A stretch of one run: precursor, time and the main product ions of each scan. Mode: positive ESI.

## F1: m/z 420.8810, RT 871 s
peak 216.9266 / 100 | peak 216.9684 / 14 | peak 218.9225 / 26 | peak 225.0513 / 44 | peak 226.9503 / 68 | peak 232.8993 / 14 | peak 283.0698 / 15 | peak 284.9582 / 18 | peak 288.9263 / 27 | peak 295.0018 / 14 | peak 305.0334 / 17 | peak 365.1591 / 14 | peak 418.2418 / 23 | peak 419.2832 / 14

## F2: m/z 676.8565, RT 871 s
peak 200.9530 / 67 | peak 225.0529 / 34 | peak 226.9518 / 100 | peak 226.9830 / 20 | peak 336.9249 / 17 | peak 377.3202 / 60 | peak 378.3105 / 26 | peak 378.3463 / 18 | peak 404.9148 / 31 | peak 472.9066 / 16 | peak 540.8801 / 14 | peak 540.8939 / 19 | peak 551.3261 / 13 | peak 663.5052 / 16

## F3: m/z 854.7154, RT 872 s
peak 225.0585 / 9 | peak 226.9521 / 100 | peak 226.9765 / 12 | peak 226.9812 / 10 | peak 227.9558 / 18 | peak 352.8965 / 8 | peak 362.9278 / 23 | peak 414.9364 / 8 | peak 430.9064 / 20 | peak 573.4716 / 7 | peak 575.4951 / 12 | peak 597.4901 / 16 | peak 598.4849 / 9 | peak 852.7495 / 9

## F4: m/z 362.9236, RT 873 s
peak 194.9780 / 5 | peak 208.8849 / 6 | peak 215.8897 / 6 | peak 217.0248 / 6 | peak 222.1098 / 5 | peak 225.0541 / 32 | peak 225.0644 / 19 | peak 226.0609 / 5 | peak 226.9534 / 100 | peak 226.9834 / 8 | peak 227.9729 / 5 | peak 260.1299 / 5 | peak 295.9622 / 5 | peak 360.3280 / 8

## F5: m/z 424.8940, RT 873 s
peak 203.0727 / 13 | peak 203.0881 / 4 | peak 220.9328 / 5 | peak 226.9568 / 4 | peak 239.1478 / 7 | peak 241.1557 / 2 | peak 245.1180 / 100 | peak 246.1207 / 18 | peak 246.1474 / 2 | peak 247.1237 / 3 | peak 263.1302 / 5 | peak 288.9209 / 5 | peak 288.9456 / 3 | peak 365.1369 / 3

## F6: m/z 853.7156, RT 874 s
peak 200.9527 / 11 | peak 225.0467 / 17 | peak 226.9508 / 100 | peak 242.9285 / 10 | peak 284.9546 / 15 | peak 288.9232 / 12 | peak 310.9348 / 12 | peak 361.0331 / 8 | peak 361.0423 / 8 | peak 362.9209 / 9 | peak 430.9145 / 15 | peak 575.5110 / 20 | peak 576.5065 / 15 | peak 851.7676 / 9

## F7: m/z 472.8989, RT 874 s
peak 200.9525 / 100 | peak 200.9898 / 12 | peak 216.9186 / 9 | peak 225.0681 / 9 | peak 226.9498 / 18 | peak 242.9229 / 9 | peak 268.9485 / 8 | peak 270.9833 / 11 | peak 294.9120 / 14 | peak 328.0133 / 8 | peak 336.9211 / 10 | peak 361.0128 / 7 | peak 413.2643 / 7 | peak 431.8072 / 8

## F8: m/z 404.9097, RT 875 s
peak 195.1213 / 12 | peak 200.9531 / 100 | peak 200.9740 / 16 | peak 267.0988 / 16 | peak 267.1024 / 13 | peak 270.9808 / 12 | peak 335.8878 / 11 | peak 336.9323 / 15 | peak 339.0376 / 18 | peak 339.1627 / 16 | peak 353.0406 / 10 | peak 371.2821 / 12 | peak 379.0235 / 16 | peak 403.3112 / 11

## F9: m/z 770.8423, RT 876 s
peak 216.9282 / 5 | peak 225.0549 / 10 | peak 226.9515 / 100 | peak 227.9528 / 8 | peak 361.0191 / 5 | peak 362.9202 / 14 | peak 430.9142 / 18 | peak 430.9388 / 5 | peak 498.8969 / 14 | peak 566.8855 / 6 | peak 566.9146 / 5 | peak 634.8609 / 9 | peak 634.8812 / 9 | peak 702.8386 / 5

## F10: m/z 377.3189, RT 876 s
peak 195.1234 / 17 | peak 197.8898 / 34 | peak 200.9475 / 32 | peak 207.1120 / 16 | peak 209.1394 / 16 | peak 212.9734 / 17 | peak 213.0471 / 16 | peak 218.8961 / 16 | peak 222.1468 / 16 | peak 242.9314 / 16 | peak 252.9510 / 16 | peak 316.8983 / 17 | peak 335.9691 / 19 | peak 377.3144 / 100

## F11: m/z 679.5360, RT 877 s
peak 200.9521 / 66 | peak 225.0529 / 34 | peak 226.9516 / 100 | peak 242.9301 / 19 | peak 303.2300 / 26 | peak 336.9286 / 37 | peak 377.3194 / 21 | peak 378.3251 / 23 | peak 407.0272 / 20 | peak 495.2660 / 54 | peak 540.8872 / 20 | peak 663.4448 / 30 | peak 665.4710 / 21 | peak 679.5419 / 50

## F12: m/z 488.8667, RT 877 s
peak 216.9234 / 51 | peak 225.0519 / 81 | peak 226.9491 / 100 | peak 226.9815 / 22 | peak 227.0465 / 17 | peak 232.8993 / 15 | peak 238.9241 / 29 | peak 254.9776 / 22 | peak 308.8996 / 16 | peak 324.9525 / 18 | peak 352.8954 / 20 | peak 355.0231 / 29 | peak 361.0273 / 17 | peak 382.9167 / 17

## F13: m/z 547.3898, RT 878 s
peak 200.9542 / 8 | peak 225.0575 / 23 | peak 226.9525 / 29 | peak 273.9426 / 9 | peak 288.9191 / 9 | peak 305.1420 / 100 | peak 305.1741 / 9 | peak 306.1407 / 17 | peak 323.1492 / 32 | peak 336.8020 / 7 | peak 365.1447 / 9 | peak 398.8315 / 7 | peak 471.7829 / 9 | peak 489.7996 / 10

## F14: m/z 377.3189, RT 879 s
peak 195.1228 / 44 | peak 206.8764 / 21 | peak 209.1327 / 19 | peak 218.8667 / 19 | peak 226.9023 / 22 | peak 237.1649 / 33 | peak 238.0672 / 19 | peak 238.9159 / 19 | peak 250.1057 / 19 | peak 252.9364 / 38 | peak 278.9409 / 19 | peak 327.0088 / 18 | peak 337.9761 / 59 | peak 377.3227 / 100

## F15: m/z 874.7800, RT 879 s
peak 226.9519 / 100 | peak 242.9279 / 11 | peak 362.9274 / 24 | peak 430.9087 / 26 | peak 575.4755 / 18 | peak 575.5041 / 75 | peak 576.5093 / 23 | peak 577.5173 / 52 | peak 577.5676 / 21 | peak 578.5198 / 18 | peak 601.5269 / 43 | peak 602.5261 / 32 | peak 603.5383 / 12 | peak 874.7894 / 40

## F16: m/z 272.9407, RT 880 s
peak 203.0652 / 38 | peak 204.9324 / 18 | peak 209.1903 / 21 | peak 209.2146 / 22 | peak 219.2065 / 44 | peak 225.0531 / 100 | peak 225.0658 / 78 | peak 226.0577 / 95 | peak 232.9927 / 22 | peak 237.1540 / 23 | peak 249.9846 / 22 | peak 256.2338 / 18 | peak 256.2657 / 29 | peak 271.1900 / 26

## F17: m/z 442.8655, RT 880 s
peak 216.8984 / 29 | peak 219.1793 / 34 | peak 220.9437 / 29 | peak 225.0539 / 31 | peak 226.9521 / 86 | peak 238.9114 / 37 | peak 240.1550 / 30 | peak 292.8052 / 32 | peak 301.0057 / 28 | peak 306.8990 / 100 | peak 315.1567 / 28 | peak 352.8170 / 26 | peak 441.2956 / 56 | peak 441.3215 / 29

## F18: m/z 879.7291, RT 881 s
peak 200.9493 / 6 | peak 226.9506 / 71 | peak 242.9306 / 8 | peak 294.9359 / 8 | peak 362.9260 / 8 | peak 430.9149 / 11 | peak 575.5092 / 10 | peak 577.5198 / 6 | peak 577.5338 / 6 | peak 599.5054 / 6 | peak 600.5063 / 8 | peak 623.4951 / 6 | peak 876.7834 / 10 | peak 879.7374 / 100

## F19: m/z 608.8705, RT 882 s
peak 200.9541 / 51 | peak 200.9676 / 20 | peak 216.9199 / 15 | peak 225.0542 / 47 | peak 226.9519 / 100 | peak 267.1036 / 30 | peak 288.9225 / 15 | peak 336.9263 / 86 | peak 336.9591 / 13 | peak 353.0156 / 13 | peak 362.9185 / 13 | peak 404.9128 / 64 | peak 472.9008 / 49 | peak 472.9319 / 13

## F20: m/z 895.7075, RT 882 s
peak 200.9523 / 16 | peak 225.0533 / 23 | peak 226.9520 / 100 | peak 227.9510 / 11 | peak 284.9970 / 8 | peak 285.9644 / 10 | peak 336.9238 / 8 | peak 336.9370 / 9 | peak 361.0215 / 13 | peak 362.0256 / 8 | peak 362.9261 / 36 | peak 418.8813 / 7 | peak 498.8979 / 12 | peak 895.7117 / 54

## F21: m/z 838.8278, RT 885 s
peak 225.0503 / 7 | peak 226.9514 / 100 | peak 226.9745 / 7 | peak 227.9540 / 4 | peak 243.9346 / 5 | peak 294.9410 / 6 | peak 361.0273 / 5 | peak 362.9274 / 14 | peak 362.9577 / 6 | peak 430.9205 / 12 | peak 566.8797 / 7 | peak 566.8976 / 6 | peak 702.8306 / 5 | peak 702.8604 / 6

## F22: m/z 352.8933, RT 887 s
peak 197.8916 / 24 | peak 203.0739 / 26 | peak 216.9143 / 46 | peak 216.9334 / 37 | peak 218.1313 / 24 | peak 226.9517 / 65 | peak 226.9663 / 24 | peak 245.1166 / 100 | peak 247.1127 / 24 | peak 253.8746 / 24 | peak 262.9646 / 27 | peak 294.9184 / 36 | peak 338.3246 / 30 | peak 339.3306 / 28

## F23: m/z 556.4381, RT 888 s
peak 200.9538 / 14 | peak 216.9225 / 17 | peak 225.0547 / 38 | peak 226.9503 / 100 | peak 293.0380 / 13 | peak 327.0157 / 11 | peak 352.8966 / 38 | peak 352.9895 / 10 | peak 361.0287 / 17 | peak 371.2298 / 17 | peak 420.8861 / 9 | peak 430.9188 / 13 | peak 554.4507 / 11 | peak 556.4301 / 8

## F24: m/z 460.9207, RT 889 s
peak 198.9576 / 89 | peak 198.9741 / 18 | peak 200.9478 / 34 | peak 204.9762 / 13 | peak 225.0504 / 36 | peak 226.9520 / 100 | peak 254.9783 / 13 | peak 266.9414 / 15 | peak 267.1465 / 14 | peak 294.9171 / 20 | peak 326.8973 / 28 | peak 328.0151 / 20 | peak 363.3140 / 24 | peak 452.9240 / 14

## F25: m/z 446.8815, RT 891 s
peak 197.0204 / 21 | peak 200.9489 / 21 | peak 223.1015 / 21 | peak 225.0519 / 61 | peak 226.9558 / 100 | peak 241.0217 / 32 | peak 242.9290 / 81 | peak 247.0365 / 21 | peak 313.0323 / 32 | peak 319.0056 / 22 | peak 347.2979 / 21 | peak 382.9767 / 24 | peak 412.1982 / 21 | peak 413.7101 / 26

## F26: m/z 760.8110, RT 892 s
peak 198.9608 / 10 | peak 200.9479 / 8 | peak 200.9590 / 10 | peak 216.9228 / 10 | peak 225.0526 / 8 | peak 226.9508 / 100 | peak 242.9286 / 8 | peak 243.9441 / 7 | peak 352.9004 / 12 | peak 362.9140 / 13 | peak 362.9183 / 15 | peak 420.8907 / 7 | peak 430.9069 / 9 | peak 624.8686 / 16

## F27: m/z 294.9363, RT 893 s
peak 196.9151 / 6 | peak 203.0696 / 25 | peak 205.0771 / 6 | peak 221.1167 / 5 | peak 225.0510 / 44 | peak 225.2239 / 6 | peak 226.0588 / 12 | peak 226.9507 / 100 | peak 227.0517 / 7 | peak 227.9568 / 5 | peak 249.1697 / 6 | peak 254.8757 / 8 | peak 264.1301 / 7 | peak 293.2510 / 12

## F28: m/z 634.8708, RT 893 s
peak 198.9558 / 6 | peak 225.0534 / 32 | peak 225.0695 / 8 | peak 226.9517 / 100 | peak 242.9278 / 7 | peak 294.9322 / 14 | peak 307.0279 / 5 | peak 336.8096 / 6 | peak 361.0237 / 12 | peak 362.0341 / 6 | peak 362.9245 / 64 | peak 363.9359 / 11 | peak 430.9146 / 51 | peak 498.9005 / 8

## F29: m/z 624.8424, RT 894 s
peak 198.9590 / 10 | peak 200.9528 / 12 | peak 200.9725 / 10 | peak 216.9235 / 36 | peak 225.0551 / 26 | peak 226.9512 / 100 | peak 294.9381 / 12 | peak 352.8916 / 24 | peak 352.9838 / 11 | peak 361.0244 / 15 | peak 362.9243 / 22 | peak 420.8840 / 36 | peak 424.8942 / 14 | peak 488.8770 / 11

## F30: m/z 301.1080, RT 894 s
peak 199.1490 / 7 | peak 204.9236 / 8 | peak 206.0801 / 9 | peak 216.9301 / 9 | peak 217.0113 / 6 | peak 219.1725 / 7 | peak 234.0477 / 9 | peak 245.1178 / 100 | peak 245.1578 / 8 | peak 263.1235 / 7 | peak 265.2459 / 6 | peak 267.1541 / 7 | peak 271.1749 / 13 | peak 283.2054 / 17

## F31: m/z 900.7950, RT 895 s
peak 226.9514 / 62 | peak 263.2364 / 31 | peak 383.0105 / 10 | peak 575.5121 / 15 | peak 599.5032 / 49 | peak 599.5245 / 19 | peak 600.5009 / 12 | peak 600.5136 / 11 | peak 603.5001 / 7 | peak 603.5399 / 100 | peak 604.5389 / 48 | peak 605.5369 / 7 | peak 627.5276 / 10 | peak 900.8030 / 73

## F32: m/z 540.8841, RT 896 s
peak 200.9523 / 91 | peak 216.9189 / 8 | peak 225.0569 / 10 | peak 226.9498 / 58 | peak 227.9553 / 11 | peak 267.1012 / 11 | peak 316.8629 / 9 | peak 318.9646 / 10 | peak 327.2080 / 15 | peak 330.8509 / 10 | peak 336.9250 / 100 | peak 404.9167 / 27 | peak 407.0167 / 13 | peak 409.2417 / 9

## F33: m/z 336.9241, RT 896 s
peak 200.9521 / 24 | peak 225.0438 / 42 | peak 233.1844 / 17 | peak 245.1194 / 100 | peak 254.2431 / 23 | peak 256.8860 / 19 | peak 264.9443 / 20 | peak 267.1065 / 21 | peak 268.1057 / 38 | peak 277.9703 / 18 | peak 279.2069 / 21 | peak 293.8592 / 19 | peak 303.2035 / 18 | peak 311.0382 / 32

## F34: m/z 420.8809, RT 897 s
peak 198.9573 / 16 | peak 208.9170 / 16 | peak 216.9210 / 93 | peak 218.9130 / 17 | peak 218.9243 / 27 | peak 225.0546 / 43 | peak 226.9528 / 100 | peak 239.1538 / 26 | peak 246.2184 / 13 | peak 284.9568 / 19 | peak 288.1924 / 13 | peak 322.9645 / 18 | peak 355.1153 / 14 | peak 407.3332 / 13

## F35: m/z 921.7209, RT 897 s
peak 200.9515 / 6 | peak 218.9218 / 4 | peak 226.9534 / 83 | peak 313.9811 / 4 | peak 334.9262 / 7 | peak 362.9234 / 6 | peak 362.9384 / 5 | peak 378.9079 / 6 | peak 430.9122 / 14 | peak 465.2184 / 4 | peak 498.8968 / 4 | peak 784.8584 / 4 | peak 788.8403 / 4 | peak 921.7305 / 100

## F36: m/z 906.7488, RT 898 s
peak 226.9511 / 46 | peak 361.0286 / 5 | peak 362.9244 / 10 | peak 430.9128 / 6 | peak 599.5115 / 6 | peak 603.5275 / 10 | peak 604.5265 / 5 | peak 605.5479 / 7 | peak 621.4927 / 7 | peak 622.4811 / 4 | peak 625.5176 / 19 | peak 626.5053 / 4 | peak 626.5261 / 4 | peak 906.7615 / 100

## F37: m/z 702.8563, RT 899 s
peak 198.9583 / 9 | peak 200.9501 / 5 | peak 225.0529 / 14 | peak 226.9517 / 100 | peak 242.9253 / 6 | peak 361.0293 / 5 | peak 362.9303 / 22 | peak 368.8758 / 4 | peak 424.9023 / 4 | peak 430.9128 / 39 | peak 430.9468 / 9 | peak 432.8497 / 4 | peak 498.8983 / 19 | peak 566.8852 / 11

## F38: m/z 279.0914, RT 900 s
peak 200.0422 / 2 | peak 201.0450 / 34 | peak 202.0478 / 2 | peak 203.0675 / 4 | peak 203.0805 / 2 | peak 211.1477 / 2 | peak 219.0597 / 18 | peak 220.0345 / 2 | peak 220.0569 / 4 | peak 220.8641 / 2 | peak 220.9392 / 2 | peak 221.1145 / 2 | peak 250.1748 / 4 | peak 279.0936 / 100

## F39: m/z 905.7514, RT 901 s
peak 226.9525 / 27 | peak 226.9716 / 4 | peak 362.9263 / 5 | peak 599.5021 / 8 | peak 600.5034 / 5 | peak 601.5105 / 8 | peak 603.5378 / 14 | peak 604.5351 / 12 | peak 604.5452 / 10 | peak 605.5465 / 4 | peak 621.4819 / 8 | peak 625.5208 / 13 | peak 626.5283 / 4 | peak 905.7592 / 100

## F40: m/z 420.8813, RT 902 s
peak 195.1395 / 17 | peak 200.9572 / 22 | peak 204.9565 / 10 | peak 216.9239 / 78 | peak 216.9391 / 11 | peak 216.9662 / 13 | peak 218.9256 / 15 | peak 225.0562 / 11 | peak 226.9516 / 100 | peak 226.9789 / 18 | peak 239.1502 / 19 | peak 245.1150 / 16 | peak 278.8973 / 18 | peak 284.9608 / 15

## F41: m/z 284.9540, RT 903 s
peak 197.0290 / 68 | peak 207.1187 / 58 | peak 216.0359 / 77 | peak 216.9189 / 90 | peak 226.2197 / 94 | peak 238.9301 / 65 | peak 245.1147 / 61 | peak 247.1753 / 100 | peak 249.1358 / 65 | peak 251.1915 / 90 | peak 251.2036 / 100 | peak 252.1799 / 68 | peak 254.1528 / 45 | peak 269.2675 / 87

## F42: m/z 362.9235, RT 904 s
peak 213.1075 / 8 | peak 218.8667 / 8 | peak 225.0524 / 57 | peak 226.0540 / 8 | peak 226.9517 / 100 | peak 226.9700 / 15 | peak 226.9917 / 12 | peak 264.9094 / 9 | peak 267.9654 / 8 | peak 276.8690 / 13 | peak 294.9424 / 10 | peak 295.9574 / 12 | peak 317.2746 / 8 | peak 318.9182 / 9

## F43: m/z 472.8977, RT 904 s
peak 200.9524 / 100 | peak 200.9901 / 10 | peak 225.0549 / 11 | peak 225.0838 / 8 | peak 226.9520 / 27 | peak 267.0965 / 7 | peak 294.9215 / 8 | peak 328.9113 / 7 | peak 336.9245 / 28 | peak 361.0291 / 6 | peak 362.9787 / 5 | peak 383.9989 / 6 | peak 395.0013 / 7 | peak 407.0191 / 10

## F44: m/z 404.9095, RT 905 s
peak 195.1286 / 20 | peak 200.9503 / 100 | peak 220.9293 / 16 | peak 225.8837 / 11 | peak 226.9506 / 37 | peak 243.9465 / 11 | peak 283.2605 / 13 | peak 301.1332 / 12 | peak 311.0481 / 23 | peak 339.0375 / 17 | peak 347.1472 / 13 | peak 356.2094 / 12 | peak 379.0295 / 12 | peak 387.4323 / 12

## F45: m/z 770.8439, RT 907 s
peak 200.9503 / 6 | peak 218.9237 / 6 | peak 225.0570 / 13 | peak 226.9527 / 100 | peak 227.9575 / 5 | peak 242.9259 / 4 | peak 361.0298 / 6 | peak 362.9248 / 13 | peak 430.8897 / 7 | peak 430.9150 / 21 | peak 498.9006 / 18 | peak 566.8931 / 13 | peak 632.8317 / 5 | peak 634.8793 / 11

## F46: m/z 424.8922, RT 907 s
peak 203.0724 / 10 | peak 203.1055 / 2 | peak 220.9337 / 8 | peak 226.9503 / 4 | peak 239.1494 / 6 | peak 245.1187 / 100 | peak 246.1226 / 12 | peak 288.9204 / 7

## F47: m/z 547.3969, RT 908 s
peak 216.9191 / 10 | peak 225.0530 / 20 | peak 225.0694 / 10 | peak 226.9505 / 41 | peak 305.1382 / 100 | peak 305.1588 / 31 | peak 306.1380 / 17 | peak 323.1551 / 20 | peak 323.1700 / 17 | peak 336.7946 / 10 | peak 366.1438 / 9 | peak 387.9879 / 9 | peak 479.2381 / 11 | peak 489.8065 / 15

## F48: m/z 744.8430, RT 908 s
peak 200.9526 / 40 | peak 225.0517 / 20 | peak 226.9531 / 100 | peak 336.9182 / 6 | peak 422.8615 / 6 | peak 430.9101 / 14 | peak 430.9595 / 7 | peak 472.9007 / 20 | peak 497.0050 / 7 | peak 498.8871 / 6 | peak 540.8908 / 6 | peak 566.8878 / 7 | peak 608.8732 / 11 | peak 631.8925 / 6

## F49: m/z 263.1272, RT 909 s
peak 201.0437 / 9 | peak 203.0681 / 100 | peak 204.0765 / 6 | peak 205.0646 / 32 | peak 207.1011 / 7 | peak 207.9567 / 8 | peak 209.0818 / 8 | peak 214.1501 / 7 | peak 218.9867 / 8 | peak 231.0411 / 7 | peak 231.0574 / 8 | peak 242.9672 / 8 | peak 244.0948 / 7 | peak 245.0500 / 9

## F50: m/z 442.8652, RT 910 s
peak 203.0652 / 29 | peak 238.9101 / 49 | peak 240.9037 / 39 | peak 254.0796 / 30 | peak 262.9274 / 30 | peak 297.8086 / 34 | peak 298.9721 / 30 | peak 306.8875 / 34 | peak 308.8861 / 34 | peak 309.1983 / 36 | peak 339.0740 / 30 | peak 425.2952 / 37 | peak 441.2859 / 100 | peak 441.3055 / 41

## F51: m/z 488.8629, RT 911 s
peak 200.9526 / 13 | peak 216.9207 / 36 | peak 216.9415 / 14 | peak 218.9216 / 16 | peak 225.0442 / 17 | peak 226.9493 / 100 | peak 226.9790 / 10 | peak 282.9205 / 10 | peak 284.9479 / 11 | peak 284.9604 / 14 | peak 284.9887 / 16 | peak 293.0372 / 9 | peak 352.8975 / 10 | peak 354.8961 / 11

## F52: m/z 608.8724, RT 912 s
peak 200.9520 / 100 | peak 225.0513 / 52 | peak 226.9530 / 96 | peak 262.9247 / 14 | peak 265.0499 / 20 | peak 270.9773 / 23 | peak 311.0410 / 15 | peak 336.9263 / 87 | peak 336.9565 / 15 | peak 352.9004 / 13 | peak 362.9299 / 22 | peak 404.9172 / 73 | peak 430.9068 / 13 | peak 472.8988 / 28

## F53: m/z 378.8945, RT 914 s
peak 195.1256 / 64 | peak 197.8915 / 38 | peak 208.8716 / 40 | peak 208.8829 / 64 | peak 226.9482 / 100 | peak 232.0754 / 39 | peak 240.9058 / 71 | peak 242.9253 / 40 | peak 245.9350 / 29 | peak 254.8966 / 71 | peak 267.1011 / 53 | peak 286.8815 / 27 | peak 337.9746 / 73 | peak 337.9994 / 46

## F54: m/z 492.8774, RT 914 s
peak 198.9559 / 10 | peak 216.9181 / 11 | peak 218.9168 / 14 | peak 220.9379 / 20 | peak 225.0551 / 11 | peak 226.9498 / 61 | peak 240.9985 / 8 | peak 288.9199 / 100 | peak 288.9478 / 18 | peak 327.0116 / 13 | peak 361.0187 / 12 | peak 362.9190 / 11 | peak 420.8953 / 9 | peak 430.9141 / 8

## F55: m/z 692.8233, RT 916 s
peak 198.9768 / 8 | peak 200.9562 / 17 | peak 216.9216 / 15 | peak 225.0540 / 25 | peak 226.9527 / 100 | peak 242.9286 / 14 | peak 265.0415 / 10 | peak 353.0384 / 9 | peak 362.9235 / 16 | peak 395.0008 / 16 | peak 397.0072 / 9 | peak 420.8819 / 25 | peak 430.9125 / 28 | peak 498.9034 / 11

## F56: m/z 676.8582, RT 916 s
peak 200.9535 / 100 | peak 216.9244 / 20 | peak 225.0513 / 46 | peak 226.9516 / 100 | peak 293.0483 / 20 | peak 294.9424 / 20 | peak 336.9308 / 39 | peak 361.0284 / 16 | peak 404.9081 / 50 | peak 430.9221 / 18 | peak 472.8956 / 31 | peak 472.9107 / 22 | peak 495.2633 / 23 | peak 540.8959 / 34

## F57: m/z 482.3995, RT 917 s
peak 225.0554 / 44 | peak 226.9489 / 43 | peak 239.1502 / 10 | peak 254.0649 / 11 | peak 267.0990 / 18 | peak 283.1744 / 100 | peak 286.1793 / 10 | peak 295.0491 / 11 | peak 297.1591 / 11 | peak 314.2117 / 11 | peak 326.9368 / 10 | peak 345.0919 / 23 | peak 361.0175 / 14 | peak 362.9846 / 12

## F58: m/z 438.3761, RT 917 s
peak 207.1231 / 11 | peak 211.0220 / 16 | peak 216.8760 / 11 | peak 219.1793 / 10 | peak 220.9405 / 18 | peak 225.0470 / 11 | peak 226.9548 / 15 | peak 228.9911 / 10 | peak 232.8965 / 27 | peak 239.1509 / 100 | peak 240.1528 / 29 | peak 246.9462 / 13 | peak 359.8828 / 12 | peak 367.9507 / 11

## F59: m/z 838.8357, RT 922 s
peak 216.9257 / 5 | peak 225.0509 / 6 | peak 226.9521 / 100 | peak 226.9748 / 9 | peak 227.9493 / 5 | peak 267.9258 / 5 | peak 362.9225 / 13 | peak 430.9095 / 12 | peak 565.5178 / 4 | peak 566.8859 / 11 | peak 634.8688 / 8 | peak 702.8417 / 7 | peak 702.8639 / 10 | peak 703.8671 / 4

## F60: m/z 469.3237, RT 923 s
peak 198.9500 / 4 | peak 200.1526 / 3 | peak 200.9523 / 18 | peak 225.0611 / 6 | peak 226.9686 / 6 | peak 245.1185 / 100 | peak 245.1694 / 5 | peak 246.1227 / 9 | peak 267.0957 / 4 | peak 283.1786 / 21 | peak 292.9415 / 3 | peak 317.8965 / 4 | peak 336.9312 / 4 | peak 379.0206 / 4

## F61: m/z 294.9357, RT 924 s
peak 203.0726 / 57 | peak 204.0808 / 12 | peak 208.8849 / 11 | peak 216.9527 / 14 | peak 225.0501 / 50 | peak 225.0861 / 11 | peak 226.0609 / 12 | peak 226.9532 / 100 | peak 226.9835 / 22 | peak 237.1092 / 13 | peak 261.0789 / 12 | peak 261.2125 / 16 | peak 264.1003 / 11 | peak 277.1491 / 11

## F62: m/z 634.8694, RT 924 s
peak 200.9527 / 10 | peak 225.0542 / 38 | peak 226.9522 / 100 | peak 226.9850 / 8 | peak 242.9251 / 8 | peak 247.0309 / 7 | peak 294.9279 / 9 | peak 294.9402 / 7 | peak 333.0312 / 9 | peak 361.0315 / 12 | peak 361.0585 / 9 | peak 362.9263 / 54 | peak 430.9135 / 61 | peak 498.9000 / 18

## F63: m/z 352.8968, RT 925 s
peak 200.9352 / 23 | peak 208.8836 / 63 | peak 226.9532 / 74 | peak 245.0362 / 21 | peak 245.1210 / 100 | peak 245.1363 / 21 | peak 255.9791 / 22 | peak 294.9203 / 21 | peak 294.9492 / 30 | peak 296.2916 / 21 | peak 311.9635 / 22 | peak 326.2618 / 22 | peak 338.3246 / 21 | peak 351.2803 / 26

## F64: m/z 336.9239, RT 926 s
peak 196.9194 / 24 | peak 200.9543 / 53 | peak 201.0459 / 25 | peak 218.8699 / 45 | peak 225.0550 / 91 | peak 225.0745 / 46 | peak 244.0589 / 24 | peak 245.1227 / 100 | peak 261.1426 / 25 | peak 262.1337 / 31 | peak 267.0989 / 63 | peak 291.8604 / 26 | peak 303.1315 / 35 | peak 335.3241 / 26

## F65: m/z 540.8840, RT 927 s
peak 200.9516 / 100 | peak 225.0540 / 27 | peak 226.9511 / 67 | peak 232.9098 / 10 | peak 267.0961 / 19 | peak 270.9834 / 12 | peak 327.1987 / 15 | peak 327.2303 / 11 | peak 335.0991 / 15 | peak 336.9294 / 100 | peak 337.9266 / 14 | peak 379.0280 / 12 | peak 404.9202 / 31 | peak 407.0178 / 20

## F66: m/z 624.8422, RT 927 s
peak 200.9520 / 14 | peak 225.0497 / 36 | peak 226.9531 / 100 | peak 288.9237 / 24 | peak 294.9422 / 18 | peak 336.9232 / 25 | peak 352.9014 / 33 | peak 361.0277 / 30 | peak 362.9269 / 25 | peak 404.9145 / 16 | peak 420.8902 / 29 | peak 421.8632 / 13 | peak 422.8883 / 13 | peak 430.9151 / 31

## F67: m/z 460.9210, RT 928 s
peak 195.0272 / 14 | peak 198.9589 / 43 | peak 200.9548 / 28 | peak 214.0202 / 15 | peak 216.9220 / 26 | peak 217.8894 / 16 | peak 225.0561 / 22 | peak 226.9514 / 100 | peak 254.9881 / 16 | peak 262.9299 / 17 | peak 327.0143 / 21 | peak 339.1586 / 21 | peak 363.3083 / 15 | peak 385.0435 / 16

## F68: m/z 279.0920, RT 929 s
peak 196.0011 / 2 | peak 201.0477 / 21 | peak 202.0453 / 6 | peak 203.0012 / 5 | peak 203.0609 / 2 | peak 218.0838 / 2 | peak 219.0588 / 17 | peak 219.1759 / 4 | peak 220.0584 / 3 | peak 220.0959 / 2 | peak 220.9096 / 2 | peak 248.2378 / 2 | peak 253.9137 / 2 | peak 279.0947 / 100

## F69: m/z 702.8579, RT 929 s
peak 200.9537 / 9 | peak 216.9325 / 7 | peak 225.0538 / 14 | peak 226.9518 / 100 | peak 226.9826 / 7 | peak 361.0278 / 14 | peak 362.9294 / 31 | peak 430.9126 / 57 | peak 430.9424 / 8 | peak 431.9183 / 6 | peak 496.9960 / 6 | peak 498.8942 / 9 | peak 498.9090 / 10 | peak 566.8906 / 14

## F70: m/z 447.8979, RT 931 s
peak 199.1728 / 21 | peak 200.9559 / 36 | peak 210.9498 / 20 | peak 216.9239 / 43 | peak 216.9414 / 19 | peak 225.0562 / 30 | peak 226.9514 / 100 | peak 242.9255 / 81 | peak 243.0794 / 20 | peak 265.0440 / 27 | peak 269.1319 / 19 | peak 300.9765 / 19 | peak 302.9423 / 20 | peak 381.0846 / 30

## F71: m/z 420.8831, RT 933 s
peak 198.9668 / 12 | peak 216.9199 / 65 | peak 216.9284 / 52 | peak 216.9676 / 15 | peak 218.9178 / 26 | peak 225.0533 / 13 | peak 226.9514 / 100 | peak 239.1479 / 8 | peak 239.1597 / 9 | peak 241.1626 / 12 | peak 245.1145 / 13 | peak 288.9228 / 18 | peak 359.1828 / 9 | peak 365.1338 / 15

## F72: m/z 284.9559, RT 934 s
peak 215.8920 / 49 | peak 227.1739 / 42 | peak 234.1087 / 53 | peak 238.0790 / 40 | peak 245.1183 / 87 | peak 247.2451 / 44 | peak 250.1856 / 36 | peak 251.1842 / 76 | peak 252.1799 / 53 | peak 253.2482 / 71 | peak 255.0737 / 45 | peak 267.1165 / 51 | peak 269.2478 / 100 | peak 283.2398 / 55

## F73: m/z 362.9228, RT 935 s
peak 202.8711 / 9 | peak 208.8827 / 9 | peak 215.9010 / 10 | peak 225.0527 / 95 | peak 225.0685 / 15 | peak 226.0542 / 21 | peak 226.9383 / 26 | peak 226.9497 / 100 | peak 226.9743 / 12 | peak 226.9928 / 10 | peak 260.9380 / 8 | peak 266.8973 / 11 | peak 321.0020 / 9 | peak 323.9588 / 11

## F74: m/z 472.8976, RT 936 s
peak 198.9525 / 5 | peak 200.9512 / 100 | peak 201.9542 / 5 | peak 225.0545 / 14 | peak 226.9504 / 36 | peak 226.9779 / 9 | peak 242.9260 / 9 | peak 267.0985 / 22 | peak 267.1154 / 7 | peak 270.9834 / 7 | peak 294.9460 / 7 | peak 335.0885 / 7 | peak 336.9258 / 12 | peak 362.0287 / 12

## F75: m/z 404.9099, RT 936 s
peak 200.9538 / 100 | peak 216.9267 / 30 | peak 225.0542 / 40 | peak 226.9489 / 21 | peak 242.1400 / 18 | peak 250.2195 / 17 | peak 266.8689 / 16 | peak 267.1035 / 52 | peak 270.9834 / 17 | peak 288.9101 / 16 | peak 339.0317 / 19 | peak 357.0565 / 16 | peak 359.0899 / 17 | peak 379.0248 / 68

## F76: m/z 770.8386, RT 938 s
peak 198.9561 / 7 | peak 225.0537 / 16 | peak 226.9514 / 100 | peak 226.9755 / 22 | peak 361.0299 / 13 | peak 362.9259 / 19 | peak 430.9100 / 12 | peak 430.9227 / 15 | peak 497.0036 / 5 | peak 498.8971 / 17 | peak 498.9215 / 7 | peak 566.8884 / 9 | peak 634.8783 / 7 | peak 702.8674 / 9

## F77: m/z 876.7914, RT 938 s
peak 200.9483 / 9 | peak 226.9518 / 100 | peak 263.2420 / 9 | peak 362.9339 / 20 | peak 430.9111 / 27 | peak 575.5008 / 54 | peak 576.5042 / 10 | peak 577.5278 / 17 | peak 579.5325 / 53 | peak 580.5417 / 18 | peak 603.5448 / 51 | peak 603.5843 / 9 | peak 604.5325 / 17 | peak 876.8016 / 31

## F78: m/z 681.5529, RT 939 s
peak 200.9524 / 14 | peak 225.0518 / 10 | peak 226.9523 / 63 | peak 267.1024 / 8 | peak 284.9626 / 8 | peak 303.2336 / 20 | peak 304.2327 / 10 | peak 362.9247 / 9 | peak 381.3451 / 10 | peak 495.2681 / 13 | peak 496.2772 / 10 | peak 663.4505 / 17 | peak 664.4437 / 8 | peak 681.5611 / 100

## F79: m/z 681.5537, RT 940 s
peak 225.0527 / 8 | peak 226.9519 / 35 | peak 226.9681 / 5 | peak 253.1945 / 9 | peak 267.0959 / 4 | peak 303.2276 / 18 | peak 361.0287 / 7 | peak 379.3285 / 7 | peak 379.3418 / 6 | peak 381.3453 / 11 | peak 430.9187 / 5 | peak 495.2697 / 13 | peak 663.4615 / 6 | peak 681.5599 / 100

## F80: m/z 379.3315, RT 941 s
peak 195.1227 / 100 | peak 197.8919 / 28 | peak 203.0719 / 94 | peak 208.8798 / 36 | peak 215.9055 / 19 | peak 236.8784 / 36 | peak 244.9057 / 35 | peak 254.8892 / 24 | peak 262.9795 / 20 | peak 267.0985 / 75 | peak 295.9465 / 19 | peak 337.9643 / 25 | peak 337.9795 / 36 | peak 377.3059 / 25

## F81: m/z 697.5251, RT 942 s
peak 198.9612 / 16 | peak 225.0526 / 45 | peak 226.9493 / 100 | peak 226.9771 / 16 | peak 265.0415 / 20 | peak 293.0367 / 13 | peak 361.0341 / 20 | peak 362.9252 / 20 | peak 424.8916 / 24 | peak 430.9095 / 25 | peak 498.9056 / 13 | peak 518.9953 / 14 | peak 560.8771 / 15 | peak 697.5308 / 90

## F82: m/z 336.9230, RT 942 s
peak 200.9461 / 28 | peak 217.1692 / 20 | peak 222.9232 / 24 | peak 225.0515 / 45 | peak 231.1435 / 19 | peak 236.9490 / 20 | peak 245.1218 / 100 | peak 246.1319 / 22 | peak 248.8774 / 23 | peak 267.1053 / 33 | peak 276.1662 / 20 | peak 292.8707 / 21 | peak 299.9841 / 20 | peak 321.3174 / 23

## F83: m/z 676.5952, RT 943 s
peak 199.1460 / 3 | peak 200.9618 / 3 | peak 201.1643 / 3 | peak 226.9518 / 12 | peak 253.1942 / 7 | peak 309.2606 / 4 | peak 336.9247 / 3 | peak 379.3361 / 100 | peak 379.3992 / 3 | peak 380.3400 / 28 | peak 380.3820 / 3 | peak 381.3486 / 7 | peak 404.9083 / 3 | peak 472.9058 / 3

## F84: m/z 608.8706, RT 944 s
peak 200.9506 / 49 | peak 200.9635 / 21 | peak 216.9245 / 21 | peak 225.0489 / 46 | peak 226.9513 / 97 | peak 227.9539 / 14 | peak 267.1001 / 20 | peak 336.9279 / 100 | peak 352.8992 / 17 | peak 394.9815 / 13 | peak 404.9108 / 56 | peak 404.9460 / 20 | peak 408.9193 / 13 | peak 472.8905 / 35

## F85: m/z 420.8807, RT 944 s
peak 200.9536 / 14 | peak 216.9225 / 100 | peak 218.9237 / 30 | peak 225.0540 / 39 | peak 226.0425 / 10 | peak 226.9542 / 65 | peak 233.1821 / 13 | peak 237.8641 / 11 | peak 265.8546 / 10 | peak 273.1017 / 10 | peak 284.9606 / 13 | peak 300.9786 / 10 | peak 323.9736 / 10 | peak 369.4174 / 10

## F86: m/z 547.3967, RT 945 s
peak 225.0515 / 18 | peak 226.9525 / 61 | peak 305.1394 / 100 | peak 305.1711 / 11 | peak 306.1416 / 32 | peak 307.0021 / 10 | peak 323.1516 / 39 | peak 361.0354 / 11 | peak 365.1394 / 9 | peak 365.1479 / 10 | peak 435.0422 / 11 | peak 476.4165 / 9 | peak 489.8150 / 11 | peak 522.0943 / 11

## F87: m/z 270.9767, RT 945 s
peak 197.1364 / 15 | peak 201.1805 / 19 | peak 203.0747 / 35 | peak 203.0870 / 29 | peak 211.0987 / 19 | peak 225.0547 / 100 | peak 225.0750 / 30 | peak 226.0504 / 28 | peak 226.0632 / 19 | peak 235.1544 / 24 | peak 239.0910 / 17 | peak 252.1507 / 27 | peak 253.2579 / 16 | peak 256.2755 / 24

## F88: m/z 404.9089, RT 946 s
peak 195.1225 / 22 | peak 200.9555 / 100 | peak 201.9869 / 21 | peak 216.9239 / 55 | peak 218.8599 / 17 | peak 225.9067 / 21 | peak 267.0932 / 26 | peak 325.1319 / 18 | peak 330.9181 / 17 | peak 335.0271 / 17 | peak 337.0925 / 17 | peak 379.0276 / 17 | peak 391.9136 / 17 | peak 403.2529 / 17

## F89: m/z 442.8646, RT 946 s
peak 209.8595 / 26 | peak 222.1559 / 22 | peak 225.0493 / 41 | peak 226.9523 / 100 | peak 229.2181 / 27 | peak 234.8916 / 24 | peak 251.1842 / 24 | peak 278.8336 / 26 | peak 296.1124 / 25 | peak 305.9605 / 23 | peak 306.8904 / 36 | peak 306.9125 / 38 | peak 331.9213 / 23 | peak 345.0478 / 28

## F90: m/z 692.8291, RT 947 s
peak 200.9552 / 22 | peak 216.9220 / 23 | peak 216.9391 / 16 | peak 218.9207 / 9 | peak 225.0525 / 36 | peak 226.9528 / 100 | peak 288.9236 / 26 | peak 336.9276 / 12 | peak 352.8974 / 10 | peak 362.9362 / 11 | peak 394.9996 / 11 | peak 420.8880 / 26 | peak 430.9171 / 23 | peak 488.8650 / 23

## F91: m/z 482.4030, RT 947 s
peak 200.9510 / 42 | peak 221.1367 / 21 | peak 225.0531 / 29 | peak 226.9489 / 85 | peak 226.9602 / 53 | peak 278.8988 / 42 | peak 283.1775 / 100 | peak 284.1719 / 19 | peak 284.1871 / 22 | peak 345.0677 / 25 | peak 362.9289 / 20 | peak 387.9959 / 23 | peak 435.0470 / 21 | peak 480.2693 / 23
